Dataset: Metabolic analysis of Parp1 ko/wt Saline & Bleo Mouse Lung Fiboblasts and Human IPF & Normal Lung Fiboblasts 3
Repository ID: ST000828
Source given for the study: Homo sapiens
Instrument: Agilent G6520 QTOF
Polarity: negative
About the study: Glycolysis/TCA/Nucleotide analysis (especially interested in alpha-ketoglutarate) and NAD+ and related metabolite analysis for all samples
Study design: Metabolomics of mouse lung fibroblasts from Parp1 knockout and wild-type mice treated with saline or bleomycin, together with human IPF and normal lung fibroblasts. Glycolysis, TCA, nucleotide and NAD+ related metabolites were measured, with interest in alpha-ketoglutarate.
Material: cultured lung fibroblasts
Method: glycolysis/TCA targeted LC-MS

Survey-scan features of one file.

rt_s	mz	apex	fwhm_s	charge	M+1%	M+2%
83	261.058	3.9e3	28	-	-	-
92	261.056	3.1e3	18	-	-	-
106	242.176	4.8e3	10	1	17	-
107	437.289	6.5e3	7	1	30	-
107	413.247	3.4e3	7	1	30	-
112	193.052	1.8e3	22	-	-	-
113	249.036	4.5e3	12	-	-	-
118	554.343	2.2e3	38	-	-	-
121	413.249	5.4e3	31	1	36	-
121	1062.017	2.2e3	28	1	30	-
122	421.142	2.2e3	10	-	-	-
123	404.187	3.9e3	13	-	-	-
124	695.310	4.9e3	19	1	43	15
125	574.480	5.8e3	32	-	-	-
125	597.527	3.7e3	30	1	45	-
125	587.498	3.3e3	30	-	-	-
125	299.178	2.7e3	33	1	22	-
125	283.202	2.5e3	33	1	26	-
125	566.379	2.2e3	37	-	-	-
126	610.540	5.8e3	28	1	51	-
126	461.288	4.2e3	30	-	-	-
127	703.549	3.0e3	21	-	-	-
127	685.545	1.7e3	10	1	43	96
128	596.524	9.4e3	29	-	-	-
128	463.303	3.0e3	35	1	37	-
129	438.292	5.8e3	33	-	-	-
130	242.175	1.1e4	29	-	-	-
130	830.587	1.8e3	28	1	43	-
131	435.273	1.7e3	32	1	43	-
132	239.059	8.0e3	38	-	-	-
132	389.291	3.5e3	29	1	35	-
132	828.575	3.1e3	33	-	-	-
132	850.594	3.1e3	26	-	-	-
132	439.295	2.6e3	31	-	-	-
133	437.289	2.1e4	31	-	-	-
133	818.588	8.3e3	26	1	49	32
133	586.495	8.0e3	30	-	-	-
133	573.482	5.5e3	34	-	-	-
133	804.602	4.8e3	25	1	52	30
133	698.557	4.5e3	23	-	-	-
133	868.603	4.1e3	26	1	57	31
133	816.564	4.0e3	30	1	45	-
133	185.111	3.6e3	32	-	-	-
133	844.593	2.8e3	26	1	48	-
133	759.574	2.6e3	25	1	46	-
133	570.464	1.8e3	36	-	-	-
133	297.046	1.8e3	22	1	34	-
134	761.579	9.5e3	21	1	52	22
134	157.122	8.0e3	35	-	-	-
134	165.040	7.6e3	37	-	-	-
134	852.608	7.3e3	27	1	49	41
134	826.589	5.7e3	27	1	52	-
134	866.590	4.2e3	28	1	55	-
134	824.578	2.5e3	27	1	50	-
134	802.571	2.4e3	26	1	53	-
134	475.361	2.1e3	34	-	-	-
134	243.178	1.9e3	32	-	-	-
135	59.014	1.6e4	35	-	-	-
135	575.483	2.1e3	29	-	-	-
136	790.561	6.5e3	25	1	48	-
136	840.574	5.4e3	28	1	60	56
136	401.324	3.4e3	30	-	-	-
136	536.503	3.3e3	31	1	40	-
136	588.493	3.3e3	30	1	41	-
136	776.574	2.9e3	23	1	46	-
136	421.139	2.5e3	20	-	-	-
136	699.554	2.4e3	27	1	46	-
136	387.275	2.3e3	29	-	-	-
136	449.346	2.3e3	24	1	37	-
136	285.221	2.2e3	30	-	-	-
136	336.325	2.1e3	23	-	-	-
136	706.632	2.1e3	31	1	62	-
136	851.596	1.9e3	29	-	-	-
137	572.479	1.4e4	31	-	-	-
137	792.570	6.5e3	24	1	42	-
137	223.027	6.4e3	37	1	23	-
137	313.078	5.8e3	38	1	31	-
137	473.216	5.1e3	36	-	-	-
137	758.576	3.3e3	23	-	-	-
137	778.583	3.1e3	22	1	51	47
137	341.304	2.9e3	23	-	-	-
137	838.568	2.3e3	29	-	-	-
137	419.115	2.1e3	39	-	-	-
137	550.519	2.0e3	23	-	-	-
137	417.320	2.0e3	27	-	-	-
137	680.573	1.8e3	32	1	63	-
138	239.158	5.6e3	34	1	18	-
138	343.170	1.7e3	35	-	-	-
139	315.288	2.1e3	21	-	-	-
141	303.232	3.3e3	30	-	-	-
142	245.078	2.2e3	18	-	-	-
144	445.185	1.5e4	35	1	29	-
144	420.108	4.4e3	40	-	-	-
144	415.298	2.5e3	8	-	-	-
144	240.060	2.1e3	29	-	-	-
146	418.110	1.1e4	39	-	-	-
147	205.159	2.4e3	33	-	-	-
147	245.076	2.0e3	29	-	-	-
149	474.220	1.8e3	36	-	-	-
152	389.289	2.2e3	8	-	-	-
155	691.974	2.1e3	203	-	-	-
156	123.044	7.8e4	21	1	9	-
156	121.029	3.9e4	20	-	-	-
157	215.032	5.6e4	11	1	8	-
157	199.075	9.9e3	18	1	16	-
157	682.587	3.0e3	39	-	-	-
157	93.034	2.7e3	11	-	-	-
157	421.138	2.7e3	21	-	-	-
157	261.060	2.0e3	6	-	-	-
159	119.035	2.3e5	109	1	7	-
159	966.995	1.6e4	180	1	20	5
159	727.992	1.5e4	27	1	16	3
159	794.548	3.7e3	10	1	44	55
159	581.956	3.7e3	25	1	17	-
159	281.054	3.3e3	16	-	-	-
159	122.032	3.0e3	25	-	-	-
159	768.527	3.0e3	6	1	55	39
159	828.565	2.7e3	9	1	57	-
159	755.983	2.6e3	25	-	-	-
159	684.596	2.4e3	12	1	47	34
159	842.553	1.9e3	6	-	-	-
160	955.972	3.9e5	29	1	19	32
160	939.999	1.5e4	16	1	22	4
160	409.310	1.2e4	10	1	28	6
160	855.976	1.0e4	23	1	22	32
160	737.534	7.6e3	12	1	50	35
160	827.985	4.8e3	27	-	-	-
160	1033.986	2.8e3	193	-	-	-
160	802.548	2.5e3	5	-	-	-
160	715.972	2.5e3	15	-	-	-
160	780.564	2.4e3	9	1	47	45
160	293.054	2.3e3	15	-	-	-
160	171.137	1.7e3	34	-	-	-
161	401.115	3.1e3	15	1	18	-
161	1005.969	2.5e3	29	-	-	-
161	530.300	2.3e3	10	-	-	-
161	542.337	2.3e3	10	1	29	42
161	371.104	2.0e3	11	-	-	-
161	235.181	1.9e3	14	-	-	-
161	461.231	1.9e3	8	1	29	42
162	734.533	1.3e4	11	1	46	52
162	335.128	4.5e3	10	1	22	-
162	235.178	2.4e3	14	-	-	-
162	105.034	1.9e3	16	-	-	-
163	229.086	7.0e4	8	1	16	2
163	233.154	7.5e3	8	1	19	-
163	554.343	3.8e3	8	1	35	-
163	566.380	3.3e3	8	-	-	-
163	698.562	2.9e3	5	-	-	-
163	227.071	2.6e3	8	1	18	-
163	804.602	2.5e3	8	1	39	-
163	580.360	2.3e3	11	1	43	-
163	840.577	2.0e3	7	1	48	-
163	758.574	1.8e3	6	-	-	-
164	996.010	1.8e5	105	-	-	-
164	153.055	3.9e4	14	1	10	-
164	982.996	1.5e4	107	1	20	3
164	761.579	8.4e3	8	-	-	-
164	365.138	7.3e3	12	1	26	-
164	998.014	7.2e3	70	1	14	-
164	151.045	4.4e3	7	-	-	-
164	540.362	3.0e3	7	-	-	-
164	211.076	2.7e3	13	-	-	-
164	844.632	2.6e3	7	1	73	72
164	852.612	2.1e3	9	1	49	45
164	582.371	2.0e3	10	1	41	-
165	259.097	1.0e5	11	1	17	-
165	818.594	3.5e3	9	1	47	43
165	257.080	2.3e3	9	-	-	-
166	241.088	4.2e3	12	-	-	-
166	264.159	2.2e3	19	-	-	-
166	297.070	1.9e3	13	-	-	-
167	135.044	4.8e3	13	1	13	-
167	778.573	3.2e3	15	1	47	-
167	296.078	2.3e3	12	-	-	-
168	746.511	1.1e4	12	1	51	-
168	790.542	8.1e3	13	1	50	-
168	295.072	6.2e3	13	-	-	-
168	792.559	5.8e3	14	1	45	-
168	774.541	5.7e3	12	1	45	-
168	788.526	2.6e3	13	-	-	-
169	748.526	1.7e4	12	1	50	-
169	750.539	1.2e4	12	1	44	37
169	772.527	5.5e3	11	1	49	-
169	776.558	4.5e3	13	1	56	-
169	720.496	3.6e3	11	1	51	-
169	134.046	2.9e3	34	-	-	-
170	766.537	5.5e4	13	1	48	16
170	764.523	2.7e4	12	1	51	-
171	722.511	1.9e4	12	1	46	23
171	738.510	8.7e3	12	1	47	28
171	742.536	3.1e3	14	1	45	-
172	431.125	2.4e3	19	1	32	-
172	716.522	2.0e3	13	-	-	-
173	271.097	2.6e3	17	-	-	-
174	395.148	7.6e3	17	1	26	6
175	289.107	5.1e4	16	1	19	3
175	325.084	7.3e3	16	-	-	-
175	327.082	2.8e3	15	1	17	-
177	326.101	2.1e3	16	-	-	-
